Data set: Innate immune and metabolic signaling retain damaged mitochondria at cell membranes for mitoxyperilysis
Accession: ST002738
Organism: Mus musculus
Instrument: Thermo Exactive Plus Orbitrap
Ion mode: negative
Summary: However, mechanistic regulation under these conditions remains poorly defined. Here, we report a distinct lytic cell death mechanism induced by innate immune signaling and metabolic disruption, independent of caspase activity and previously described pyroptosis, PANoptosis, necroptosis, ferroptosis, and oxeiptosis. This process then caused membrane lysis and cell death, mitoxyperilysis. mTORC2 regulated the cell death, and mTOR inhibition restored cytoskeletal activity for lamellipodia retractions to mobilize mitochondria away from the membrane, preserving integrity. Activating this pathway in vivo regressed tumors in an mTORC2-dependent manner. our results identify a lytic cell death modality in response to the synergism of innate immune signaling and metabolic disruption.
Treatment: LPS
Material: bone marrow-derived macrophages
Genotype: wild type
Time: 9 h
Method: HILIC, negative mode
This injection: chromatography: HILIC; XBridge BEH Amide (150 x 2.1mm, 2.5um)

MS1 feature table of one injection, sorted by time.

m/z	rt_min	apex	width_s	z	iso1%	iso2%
162.983	2.40	4.5e5	10	-	-	-
274.125	2.40	1.8e5	18	2	24	-
351.164	2.40	1.6e5	10	1	21	-
280.135	2.40	1.1e5	18	-	-	-
231.033	2.40	8.7e4	13	-	-	-
209.085	2.40	7.6e4	13	-	-	-
167.002	2.40	6.6e4	20	-	-	-
279.127	2.40	6.1e4	15	-	-	-
305.045	2.40	4.3e4	13	-	-	-
226.018	2.45	2.8e5	13	1	10	3
265.075	2.45	1.9e5	15	1	8	-
181.054	2.45	1.8e5	13	-	-	-
168.981	2.45	9.2e4	15	-	-	-
266.119	2.45	5.1e4	18	2	23	-
161.987	2.45	4.8e4	13	-	-	-
212.002	2.49	7.5e5	13	1	6	3
259.111	2.49	1.2e5	20	2	24	-
216.994	2.49	7.8e4	20	-	-	-
355.065	2.49	6.8e4	13	1	18	-
96.960	2.49	6.1e4	15	-	-	-
239.096	2.49	5.5e4	13	-	-	-
133.992	2.49	4.6e4	18	-	-	-
279.013	2.53	2.6e5	13	1	10	-
141.924	2.53	1.3e5	97	-	-	-
481.299	2.53	9.3e4	10	1	30	-
298.999	2.53	9.1e4	13	1	17	-
273.134	2.53	7.9e4	20	1	10	-
167.038	2.53	7.4e4	13	-	-	-
152.986	2.53	7.2e4	60	-	-	-
230.013	2.53	6.6e4	18	1	10	-
199.028	2.53	4.2e4	13	-	-	-
242.013	2.57	4.6e5	18	1	8	3
196.011	2.57	2.2e5	10	-	-	-
281.143	2.57	6.0e4	13	-	-	-
236.096	2.61	6.4e5	10	1	7	3
132.868	2.66	7.1e5	10	-	-	-
134.865	2.66	3.1e5	10	-	-	-
219.855	2.66	3.1e5	13	-	-	-
251.096	2.66	1.3e5	15	1	14	-
83.025	2.66	7.6e4	10	-	-	-
84.951	2.70	4.8e5	33	-	-	-
188.986	2.70	2.3e5	20	1	5	4
222.077	2.70	8.8e4	10	-	-	-
68.995	2.74	6.1e5	15	-	-	-
139.007	2.74	4.1e5	18	-	-	-
197.049	2.74	1.2e5	15	1	8	-
397.205	2.74	1.1e5	15	1	25	-
135.945	2.74	1.0e5	120	-	-	-
181.992	2.74	8.5e4	18	-	-	-
241.054	2.74	4.6e4	10	-	-	-
213.032	2.78	2.9e5	18	1	9	26
227.038	2.78	4.4e4	15	-	-	-
181.018	2.82	1.7e5	45	-	-	-
96.960	2.82	4.0e4	23	-	-	-
473.283	2.87	8.3e5	10	1	29	4
141.017	2.87	6.0e5	25	1	2	-
94.981	2.87	3.3e5	95	-	-	-
124.991	2.87	2.7e5	20	-	-	-
121.030	2.87	2.4e5	65	1	5	-
233.155	2.87	1.8e5	23	-	-	-
125.929	2.87	1.8e5	169	-	-	-
158.939	2.87	1.5e5	120	-	-	-
157.123	2.87	9.0e4	43	-	-	-
143.991	2.87	6.5e4	23	-	-	-
183.033	2.87	4.7e4	30	-	-	-
146.966	2.91	3.0e5	23	-	-	-
315.137	2.91	8.6e4	10	-	-	-
277.144	2.95	1.5e5	10	-	-	-
119.947	2.95	1.3e5	23	-	-	-
116.972	2.95	9.6e4	23	-	-	-
89.024	2.95	7.3e4	75	-	-	-
207.012	2.99	1.8e5	12	-	-	-
204.973	2.99	8.1e4	15	-	-	-
135.971	3.03	8.8e5	171	1	2	-
389.101	3.03	6.8e4	22	1	21	-
213.023	3.03	5.0e4	15	-	-	-
213.044	3.08	1.1e5	37	1	6	-
365.056	3.08	8.4e4	22	-	-	-
637.186	3.12	1.7e5	12	1	44	11
310.105	3.12	7.4e4	20	-	-	-
161.024	3.12	6.7e4	12	1	11	-
250.064	3.12	6.5e4	17	1	22	-
306.089	3.12	6.1e4	15	-	-	-
60.017	3.12	5.9e4	28	-	-	-
250.061	3.12	5.3e4	15	1	27	-
263.071	3.12	4.4e4	15	1	15	-
187.040	3.12	4.3e4	10	-	-	-
111.975	3.16	5.3e4	27	-	-	-
212.979	3.16	4.9e4	70	-	-	-
392.075	3.20	1.7e5	25	1	20	-
227.997	3.20	6.4e4	27	-	-	-
199.007	3.24	1.0e5	47	1	11	-
357.101	3.24	1.0e5	22	1	20	-
197.808	3.24	1.0e5	17	-	-	-
195.811	3.24	7.4e4	20	-	-	-
180.034	3.24	7.3e4	17	-	-	-
199.805	3.24	4.5e4	15	-	-	-
166.015	3.24	4.2e4	27	-	-	-
129.019	3.28	1.2e5	60	-	-	-
115.004	3.32	7.1e4	32	-	-	-
62.985	3.36	9.3e4	15	-	-	-
233.028	3.36	4.6e4	42	1	18	-
249.149	3.36	4.6e4	22	-	-	-
85.029	3.40	4.6e4	65	-	-	-
339.200	3.45	5.4e4	32	1	21	-
298.943	3.45	4.4e4	10	-	-	-
215.051	3.49	1.0e5	35	1	17	-
121.944	3.49	4.5e4	42	-	-	-
119.947	3.53	1.6e5	35	-	-	-
61.982	3.53	4.2e4	10	-	-	-
311.168	3.57	8.6e4	32	1	23	-
143.991	3.57	8.4e4	40	-	-	-
325.184	3.57	8.3e4	35	1	19	4
223.028	3.61	3.2e5	10	1	5	7
297.047	3.61	2.8e5	7	-	-	-
62.985	3.61	1.8e5	15	-	-	-
298.046	3.61	4.7e4	10	-	-	-
239.059	3.69	7.6e4	15	-	-	-
648.326	3.69	4.5e4	7	-	-	-
61.983	3.74	5.0e4	15	-	-	-
62.001	3.74	4.8e4	12	-	-	-
61.993	3.74	4.7e4	30	-	-	-
233.155	3.78	8.6e5	10	1	13	-
165.041	3.78	2.7e5	10	1	4	-
61.975	3.78	4.0e4	17	-	-	-
161.914	3.82	1.4e5	62	-	-	-
506.243	3.82	7.2e4	10	-	-	-
211.134	3.86	7.6e5	7	1	10	-
313.078	3.86	8.9e4	10	-	-	-
316.921	3.86	6.0e4	12	-	-	-
62.001	3.86	5.1e4	27	-	-	-
401.899	3.86	4.0e4	17	-	-	-
134.895	3.90	7.1e4	87	-	-	-
61.982	3.94	5.1e4	25	-	-	-
219.855	3.98	8.0e5	12	-	-	-
221.852	3.98	7.7e5	17	-	-	-
223.849	3.98	1.8e5	15	-	-	-
136.862	3.98	5.1e4	15	-	-	-
61.975	3.98	4.1e4	12	-	-	-
239.060	4.03	6.1e5	10	1	4	8
223.028	4.03	2.8e5	10	-	-	-
240.059	4.03	8.1e4	10	-	-	-
275.036	4.03	5.0e4	10	-	-	-
239.129	4.07	8.6e5	10	1	11	-
62.985	4.07	3.1e5	27	-	-	-
195.139	4.07	2.8e5	12	-	-	-
222.830	4.07	1.5e5	17	-	-	-
224.827	4.07	1.1e5	12	-	-	-
134.866	4.07	1.0e5	12	-	-	-
61.993	4.07	7.7e4	17	-	-	-
61.975	4.07	5.6e4	20	-	-	-
226.824	4.07	4.5e4	7	-	-	-
257.819	4.07	4.2e4	12	-	-	-
255.822	4.07	4.0e4	7	-	-	-
437.240	4.11	1.7e5	7	-	-	-
301.166	4.11	6.0e4	10	-	-	-
337.143	4.11	5.5e4	7	-	-	-
61.976	4.11	4.6e4	17	-	-	-
195.953	4.15	9.4e4	72	-	-	-
62.001	4.15	6.3e4	15	-	-	-
193.087	4.19	1.1e5	10	-	-	-
141.868	4.23	2.4e5	10	-	-	-
134.866	4.23	4.2e4	10	-	-	-
61.975	4.23	4.0e4	10	-	-	-
62.001	4.27	6.6e4	12	-	-	-
231.943	4.31	1.3e5	47	-	-	-
320.135	4.31	8.3e4	15	-	-	-
61.982	4.31	6.4e4	20	-	-	-
316.921	4.31	4.7e4	30	-	-	-
317.135	4.36	5.8e5	7	-	-	-
62.985	4.36	3.6e5	25	-	-	-
180.034	4.36	2.4e5	20	1	6	5
281.059	4.40	1.8e5	17	2	25	-
599.501	4.40	7.3e4	7	-	-	-
187.861	4.44	7.3e5	12	-	-	-
162.839	4.44	4.9e5	12	-	-	-
160.842	4.44	4.8e5	12	-	-	-
168.887	4.44	4.3e5	12	-	-	-
193.816	4.44	4.2e5	12	-	-	-
189.858	4.44	4.1e5	12	-	-	-
219.855	4.44	2.9e5	10	-	-	-
132.868	4.44	2.4e5	10	-	-	-
221.852	4.44	2.2e5	10	-	-	-
198.808	4.44	1.9e5	12	-	-	-
170.884	4.44	1.5e5	10	-	-	-
134.865	4.44	1.4e5	10	-	-	-
196.811	4.44	1.3e5	12	-	-	-
164.836	4.44	1.2e5	15	-	-	-
61.983	4.44	1.2e5	12	-	-	-
153.982	4.44	1.1e5	35	-	-	-
224.827	4.44	8.9e4	7	-	-	-
222.830	4.44	8.6e4	10	-	-	-
184.887	4.44	8.3e4	10	-	-	-
61.993	4.44	8.0e4	27	-	-	-
243.899	4.44	7.8e4	10	-	-	-
62.001	4.44	7.2e4	12	-	-	-
134.866	4.44	7.1e4	12	-	-	-
223.849	4.44	6.7e4	12	-	-	-
136.863	4.44	5.2e4	12	-	-	-
61.975	4.44	5.1e4	15	-	-	-
